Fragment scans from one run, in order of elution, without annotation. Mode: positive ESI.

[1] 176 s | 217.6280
195.099   1000
94.041   391
191.083   182
193.096   132
196.099   93
207.114   71
95.045   53

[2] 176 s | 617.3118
315.149   1000
180.102   435
176.049   251
316.155   144
125.005   130
124.075   106
303.171   101
130.056   95
270.092   90
188.049   62
317.150   59
138.092   54
224.098   41

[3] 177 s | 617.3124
315.150   1000
180.102   339
176.049   205
124.075   152
316.152   152
125.006   110
130.056   93
303.172   84
317.143   75
270.089   69
138.091   49
188.049   46
98.084   44

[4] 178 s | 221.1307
140.062   1000
94.041   699
153.102   241
125.104   140
126.013   138
95.046   121
163.091   113
109.101   98
160.992   93
105.033   89
169.082   89
171.073   89
138.130   83
157.081   82
138.091   81
131.061   76
125.008   74
166.052   70
187.097   66
151.071   65
110.060   64
121.071   61
166.120   60
170.099   58
139.051   57
134.100   56
161.084   56
186.083   56
190.089   54
125.126   52
135.075   52
146.997   52
182.077   52
88.042   50
133.050   50
189.025   50

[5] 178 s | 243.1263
198.186   1000
94.042   153
142.122   136
147.071   118
199.190   82
148.059   60
170.100   57
180.174   56
209.120   52
95.048   48

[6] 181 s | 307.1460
307.145   1000
137.046   512
99.079   44
305.136   42
110.034   31
138.045   28
290.221   26
153.041   24
289.140   22
125.096   21
131.072   21

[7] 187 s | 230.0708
105.033   1000
150.063   633
160.991   286
179.001   212
149.060   199
197.012   178
230.069   177
215.021   164
207.057   120
106.034   118
100.990   106
200.065   91
181.039   89
94.040   72
211.086   63
210.144   62
196.030   59
115.031   58
186.088   58
114.950   57
144.079   53
159.064   53
201.872   53
211.977   52
80.048   51
223.027   49
111.043   47
125.070   47
180.080   47
213.023   47
85.067   44
93.068   44
151.061   44
163.043   44
164.035   42
185.067   42

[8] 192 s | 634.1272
160.043   1000
195.996   741
313.040   515
454.064   294
238.008   234
109.028   205
114.037   195
197.994   151
421.060   149
616.121   133
167.999   130
315.034   118
295.028   109
127.039   104
457.081   100
618.115   75
456.063   74
161.045   71
97.028   65
428.087   63
472.079   62
282.083   60
439.071   57
455.065   57
197.001   57
422.069   57
314.046   55
536.105   55
339.000   52
240.006   48
423.055   48
140.990   46
617.120   41

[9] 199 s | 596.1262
195.996   1000
426.068   404
428.082   291
174.059   223
197.996   206
168.001   183
197.001   142
238.007   142
128.051   136
427.069   114
461.041   102
430.075   95
429.084   82
546.091   76
463.044   73
353.060   72
342.103   67
578.121   65
171.064   64
169.999   62
293.071   62
593.334   59
100.040   57
140.992   56
126.039   54
296.058   53
352.050   50
240.006   47
255.032   46
155.074   46
324.085   44
167.069   42
225.021   41
580.112   41

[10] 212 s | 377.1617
258.102   1000
179.002   142
160.991   132
197.012   121
197.083   102
215.024   92
295.086   58
206.088   56
259.105   51
105.033   49

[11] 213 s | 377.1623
258.102   1000
160.990   120
179.002   109
206.088   98
197.085   88
197.012   80
215.024   69
259.105   42

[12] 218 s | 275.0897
275.090   1000
149.061   151
157.076   149
160.083   122
217.146   119
219.102   117
239.161   110
83.083   108
134.095   108
183.077   106
177.097   104
207.051   104
230.041   104
235.143   104
93.070   101
140.110   101
213.162   97
192.999   95
85.026   92
209.045   90
259.141   90
96.086   88
121.105   88
273.104   88
199.117   86
248.008   86
79.052   83
186.128   83
246.066   83
161.132   79
217.073   79
226.135   79
132.058   77
141.089   77
182.067   77
191.140   74

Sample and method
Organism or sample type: Homo sapiens
Acquired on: maXis
Run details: material: stool; recent antibiotic use: <1 month; extract: ethanol extraction
Title: CMI - UVA Fecal Metabolomics 10.11.2018
Repository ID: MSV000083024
